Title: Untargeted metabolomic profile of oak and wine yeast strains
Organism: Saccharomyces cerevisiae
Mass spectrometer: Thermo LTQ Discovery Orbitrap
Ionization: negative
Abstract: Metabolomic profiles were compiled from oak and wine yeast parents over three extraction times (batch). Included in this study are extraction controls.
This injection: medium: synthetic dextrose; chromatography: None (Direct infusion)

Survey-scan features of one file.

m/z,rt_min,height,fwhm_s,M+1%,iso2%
655.644,0.03,3.4e5,2,-,-
163.979,0.04,9.6e4,3,-,-
655.729,0.05,3.7e5,3,-,-
163.961,0.05,7.8e4,5,-,-
195.699,0.05,4.8e4,3,-,-
164.037,0.05,1.1e5,2,-,-
655.543,0.06,2.3e5,4,132,-
72.848,0.06,6.0e4,7,-,-
96.960,0.07,1.4e6,2,-,-
679.455,0.07,5.8e4,4,-,-
655.798,0.08,3.7e5,2,-,-
163.950,0.08,8.4e4,4,-,-
178.951,0.08,6.4e4,2,-,-
72.874,0.08,6.4e4,2,-,-
164.017,0.08,4.8e4,5,-,-
238.972,0.08,3.5e4,2,-,-
326.593,0.09,2.0e5,4,-,-
298.993,0.09,5.0e4,2,-,-
163.981,0.09,4.8e4,2,-,-
96.970,0.10,3.6e5,2,-,-
656.174,0.10,3.3e5,6,-,-
314.864,0.10,2.3e5,3,-,-
326.600,0.10,1.8e5,3,-,-
326.614,0.10,8.7e4,4,-,-
412.841,0.10,5.7e4,3,-,-
164.068,0.10,5.5e4,3,-,-
655.848,0.10,3.6e5,2,-,-
655.705,0.10,2.0e5,4,-,-
316.861,0.10,5.4e4,2,-,-
164.060,0.11,7.6e4,7,-,-
164.046,0.12,9.9e4,24,-,-
677.496,0.12,4.9e4,4,-,-
72.952,0.12,3.1e4,5,-,-
227.202,0.13,8.9e5,7,14,-
179.056,0.13,4.4e5,15,-,-
98.956,0.13,4.4e5,7,-,-
656.067,0.13,3.6e5,4,-,-
655.979,0.13,2.7e5,3,-,-
330.851,0.13,2.7e5,7,-,-
71.014,0.13,1.7e5,15,-,-
